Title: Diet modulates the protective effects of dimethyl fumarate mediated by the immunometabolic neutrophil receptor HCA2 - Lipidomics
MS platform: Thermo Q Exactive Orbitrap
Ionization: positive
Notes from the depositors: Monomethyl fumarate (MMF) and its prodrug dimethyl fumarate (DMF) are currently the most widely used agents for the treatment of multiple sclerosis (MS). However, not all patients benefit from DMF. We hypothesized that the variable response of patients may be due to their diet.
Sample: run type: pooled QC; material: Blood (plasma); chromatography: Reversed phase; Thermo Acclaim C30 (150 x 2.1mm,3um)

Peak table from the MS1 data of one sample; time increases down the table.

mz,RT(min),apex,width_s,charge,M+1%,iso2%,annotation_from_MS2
1506.2172,9.54,1.1e8,15,1,84,44,
792.5886,9.54,6.5e7,18,1,51,16,
716.5215,9.54,1.6e7,15,1,46,-,C39H75NO8P+
1505.2117,9.54,1.3e7,11,-,-,-,
627.5337,9.60,3.5e8,14,1,43,10,
904.5894,9.60,1.5e8,14,1,49,14,
1592.1598,9.60,1.3e8,14,1,99,63,
1616.1595,9.60,6.7e7,18,1,107,87,
887.5627,9.60,5.0e7,17,1,55,17,
1640.1665,9.60,3.3e7,14,1,95,69,
1695.1380,9.60,3.0e7,14,1,101,66,
1671.1384,9.60,3.0e7,14,1,106,61,
1791.1448,9.60,2.0e7,11,1,110,63,
1774.1181,9.60,1.9e7,11,1,115,69,
746.5695,9.67,8.7e7,21,1,49,11,C41H80NO8P [M+H]+
818.6032,9.67,3.9e7,17,1,56,14,
748.5274,9.67,1.7e7,14,1,48,-,
1587.2048,9.67,1.4e7,17,1,97,44,
742.5378,9.67,1.3e7,17,1,52,10,C41H77NO8P+
810.5968,9.72,4.7e8,32,1,45,12,C46H84NO8P [M+H]+
834.5988,9.72,3.5e8,21,1,53,15,C48H84NO8P [M+H]+
766.5742,9.72,1.3e8,17,1,44,-,C44H81NO7P+
856.5819,9.77,1.5e7,23,1,48,-,
692.5585,9.77,1.3e7,21,1,43,11,C38H79NO7P+
796.5844,9.83,2.1e8,17,1,50,-,C45H83NO8P+
832.5820,9.83,2.8e7,41,1,46,-,C46H84NO8P [M+Na]+
807.6364,9.89,6.8e7,17,1,50,14,
603.5344,9.89,4.5e7,14,1,47,11,
822.5993,9.89,2.1e7,20,1,49,-,C47H85NO8P+
818.5655,9.89,1.8e7,14,1,53,-,C45H82NNaO8P+
880.5903,9.89,1.6e7,14,1,56,22,
1342.9272,9.95,2.5e8,10,1,93,44,
711.5658,9.95,1.4e7,13,1,41,-,
663.4539,10.01,6.6e8,13,1,47,11,
607.3906,10.01,1.1e8,13,1,41,9,
680.4796,10.01,1.0e8,13,1,47,12,
685.4348,10.01,6.6e7,13,1,48,11,
1347.8806,10.01,5.2e7,10,1,95,44,
551.3281,10.01,3.5e7,13,1,38,7,
708.5110,10.01,2.9e7,13,1,46,11,
495.2654,10.01,2.0e7,13,1,32,-,
1325.9007,10.01,1.7e7,10,1,95,44,
766.5381,10.01,1.4e7,13,1,47,-,C43H77NO8P+
718.5745,10.01,1.4e7,32,1,43,11,C40H81NO7P+
742.5746,10.05,4.6e7,17,1,45,-,PC O-34:3; C42H80NO7P [M+H]+
790.5715,10.05,3.7e7,17,1,49,-,
772.5854,10.11,3.7e8,17,1,47,13,C43H82NO8P [M+H]+
768.5908,10.11,3.5e8,17,1,47,13,
794.5681,10.11,3.6e7,14,1,47,-,C45H80NO8P [M+H]+
794.6045,10.17,2.7e8,17,1,51,13,C46H84NO7P [M+H]+
798.5988,10.17,3.7e7,21,1,48,15,C45H85NO8P+
816.5865,10.17,2.6e7,17,1,54,-,
724.5277,10.17,2.0e7,11,1,46,-,C41H75NO7P+
1556.1649,10.17,1.8e7,15,1,94,50,
1578.1836,10.17,1.6e7,21,1,103,50,
1552.1687,10.17,1.3e7,15,1,99,50,
784.5850,10.23,9.7e8,17,1,49,-,
807.5700,10.23,4.1e7,18,-,-,-,
1618.1751,10.30,5.1e7,18,1,97,57,
834.6003,10.35,2.0e9,14,1,53,17,C48H85NO8P+
856.5807,10.35,8.2e7,14,1,54,18,
1668.1915,10.35,7.8e7,14,1,99,58,
860.6147,10.35,3.1e7,18,1,55,26,
1644.1918,10.35,2.8e7,14,1,93,55,
1690.1739,10.35,1.7e7,14,-,-,-,
734.5695,10.40,7.1e8,14,1,45,11,
731.6063,10.40,1.0e8,14,1,46,12,C41H84N2O6P+
744.5896,10.40,8.9e7,18,1,49,12,
1568.1613,10.40,4.4e7,25,1,96,-,
756.5509,10.40,2.6e7,14,1,47,-,
820.6201,10.40,1.4e7,18,1,59,-,
1616.1585,10.40,1.3e7,21,1,98,-,
1590.1424,10.40,1.2e7,21,1,109,74,
1594.1764,10.46,7.4e7,15,1,99,-,
1494.1460,10.46,6.3e7,15,1,92,50,
627.5345,10.46,1.9e7,15,1,38,-,
771.6077,10.46,1.6e7,15,-,-,-,
760.5853,10.60,5.8e9,22,1,47,13,C42H82NO8P [M+H]+
1520.1624,10.60,6.9e8,14,1,93,45,
782.5654,10.60,8.6e7,22,1,46,-,C42H82NNaO8P+
1542.1431,10.60,4.6e7,28,1,104,67,
2302.2220,10.60,1.6e7,14,2,224,-,
2301.7209,10.60,1.5e7,14,-,-,-,
2279.7372,10.60,1.3e7,14,-,-,-,
1531.6537,10.60,1.2e7,14,2,124,-,
1546.1759,10.65,1.6e8,14,1,91,45,
1570.1770,10.76,2.1e8,13,1,98,57,
684.2034,10.76,1.8e7,13,1,59,39,
810.6008,10.82,5.9e9,17,1,51,15,C46H84NO8P [M+H]+
1620.1933,10.82,6.3e8,17,1,102,53,
836.6140,10.82,9.7e7,26,1,51,17,
2025.4868,10.82,1.7e7,13,1,77,37,
2429.7796,10.82,1.5e7,13,1,161,103,
2430.2771,10.82,1.2e7,10,2,193,-,
810.6632,10.88,1.8e7,16,-,-,-,
2452.2676,10.88,1.4e7,13,2,206,-,
820.6190,10.88,1.3e7,19,1,58,-,PC O-40:6; C48H86NO7P [M+H]+
832.5802,10.93,9.5e7,20,1,50,-,C46H84NO8P [M+Na]+
1642.1738,10.93,4.0e7,16,1,125,70,
1642.6758,10.93,1.3e7,10,-,-,-,
1618.1747,10.98,1.4e7,23,1,106,-,
1596.1906,11.03,2.0e8,15,1,94,61,
629.5500,11.03,3.6e7,12,1,46,-,
814.6156,11.03,3.4e7,29,-,-,-,
809.6522,11.03,1.8e7,12,-,-,-,
906.6071,11.03,1.3e7,12,-,-,-,
1546.1780,11.09,2.4e7,22,1,90,49,
1675.1686,11.09,1.6e7,12,1,115,59,
786.6011,11.14,7.3e9,21,1,49,13,C44H85NO8P+
1572.1940,11.14,1.0e9,16,1,99,52,
2357.7882,11.14,1.8e7,16,1,217,-,
2360.7925,11.14,1.7e7,16,-,-,-,
2358.2863,11.14,1.3e7,13,2,293,-,
786.6989,11.18,1.8e7,21,1,44,-,
2379.7697,11.18,1.7e7,19,-,-,-,
2380.2673,11.24,2.2e7,19,2,218,-,
1594.1751,11.30,5.7e7,19,1,110,-,
1554.1466,11.30,4.1e7,13,1,103,48,
1594.6754,11.30,1.8e7,13,1,87,-,
768.5552,11.34,6.1e7,17,1,48,12,
627.5342,11.34,2.2e7,13,1,48,-,
808.5815,11.40,1.3e8,29,1,50,-,
848.6162,11.46,1.4e7,17,1,56,16,C49H86NO8P [M+H]+
876.5697,11.52,1.6e7,17,1,51,13,
824.6143,11.56,1.6e7,19,1,54,18,
718.5748,11.56,1.3e7,19,1,45,-,C40H80NO7P [M+H]+
796.6210,11.63,5.3e7,20,1,49,12,
744.5542,11.63,4.8e7,16,1,46,10,
822.6361,11.63,3.7e7,16,1,49,-,PC O-40:5; C48H88NO7P [M+H]+
603.5345,11.63,2.2e7,16,1,42,-,
836.6158,11.68,1.1e9,17,1,53,17,
858.5971,11.68,7.3e7,20,1,57,15,
862.6309,11.68,2.4e7,16,1,58,17,C50H88NO8P [M+H]+
1622.2073,11.68,1.9e7,17,1,84,-,
744.5900,11.68,1.5e7,17,1,43,-,
812.6171,11.72,1.3e9,19,1,51,14,C46H86NO8P [M+H]+
774.6013,11.72,1.1e8,20,1,48,13,
1648.2234,11.72,5.9e7,13,1,94,53,
1624.2244,11.72,4.1e7,17,1,96,53,
820.6208,11.72,2.8e7,17,1,51,-,PC O-40:6; C48H86NO7P [M+H]+
1670.2059,11.72,2.0e7,17,1,113,-,
1598.2095,11.72,1.3e7,20,1,98,54,
776.5594,11.79,2.3e7,16,1,52,14,
1646.2053,11.79,1.8e7,23,1,99,-,
834.5980,11.84,8.4e7,31,1,52,-,C46H86NNaO8P+
720.5908,11.90,6.7e7,19,1,45,11,
794.6067,11.90,2.4e7,20,1,49,-,C46H84NO7P [M+H]+
902.5858,11.95,1.3e7,28,1,53,17,
746.6069,12.01,1.5e8,20,1,47,12,
768.5887,12.01,2.1e7,26,1,50,-,
824.6162,12.06,6.5e7,16,1,52,16,C47H86NO8P [M+H]+
778.5758,12.22,1.6e7,14,1,46,13,C45H81NO7P+
665.5121,12.27,2.0e7,12,1,45,11,
818.6025,12.32,1.6e7,20,1,52,-,
800.6170,12.38,2.2e8,17,1,50,13,C45H86NO8P [M+H]+
796.6223,12.38,1.0e8,17,1,51,15,
752.5592,12.38,3.0e7,17,1,49,11,
822.5975,12.38,3.0e7,20,1,49,-,C45H86NNaO8P+
860.6129,12.38,2.2e7,19,1,54,-,
838.6307,12.45,1.6e8,19,1,53,16,
1482.9044,12.45,5.0e7,14,1,79,41,
1499.9310,12.45,2.4e7,14,1,84,40,
1504.8853,12.45,1.8e7,19,1,89,39,
812.6165,12.50,6.2e8,20,1,51,-,C46H87NO8P+
834.5973,12.50,9.5e7,20,1,52,-,C46H86NNaO8P+
758.2223,12.50,7.9e7,13,1,74,60,
600.5196,12.50,1.4e7,16,-,-,-,TG 32:0; C35H66O6 [M+NH4]+
605.4750,12.55,1.6e7,16,1,39,9,C35H66O6 [M+Na]+
785.6538,12.59,4.5e7,16,1,51,14,C45H90N2O6P+
762.6015,12.70,2.4e8,16,1,47,12,C42H84NO8P [M+H]+
784.5835,12.70,3.5e7,14,1,47,-,C42H84NNaO8P+
1456.8892,12.70,3.0e7,14,1,79,36,
759.6382,12.70,3.0e7,16,1,49,12,C43H87N2O6P [M+H]+
615.4960,12.70,1.5e7,14,1,43,-,
1478.8707,12.70,1.3e7,17,1,76,37,
1473.9159,12.70,1.2e7,14,1,90,42,
772.6222,12.77,4.0e7,20,1,48,12,PC O-36:2; C44H86NO7P [M+H]+
810.5971,12.83,1.6e8,32,1,50,-,C44H86NNaO8P+
1550.2077,12.83,1.5e7,14,1,96,48,
788.6168,12.87,3.0e9,20,1,49,14,C44H86NO8P [M+H]+
1576.2248,12.87,2.2e8,16,1,102,53,
1598.2059,12.87,6.9e7,23,1,106,58,
1598.7083,12.87,1.9e7,16,1,76,22,
811.6664,12.93,2.3e8,16,1,53,15,C47H92N2O6P+
1204.4022,12.93,1.4e7,23,2,126,-,
833.6493,13.04,2.2e7,22,1,50,16,C47H91N2O6P [M+Na]+
878.5855,13.08,2.0e7,19,1,49,16,
814.6322,13.24,1.6e8,22,1,52,15,C46H88NO8P [M+H]+
838.6308,13.24,3.8e7,15,1,49,22,
610.5402,13.30,5.4e7,15,1,39,8,
785.6550,13.30,4.5e7,15,1,52,14,SM 40:2;O2; C45H89N2O6P [M+H]+
836.6138,13.30,3.8e7,15,1,52,-,
1198.0920,13.30,1.5e7,12,1,74,30,
570.5476,13.30,1.4e7,12,1,37,7,
807.6356,13.30,1.3e7,15,1,49,13,C45H89N2NaO6P+
799.6708,13.82,2.9e7,17,1,52,14,C46H92N2O6P+
1470.9078,13.87,1.3e7,14,1,83,37,
802.6332,14.21,2.5e7,21,1,49,14,C45H89NO8P+
832.2411,14.29,2.6e7,14,1,80,71,
548.5035,14.40,3.1e8,14,1,39,8,
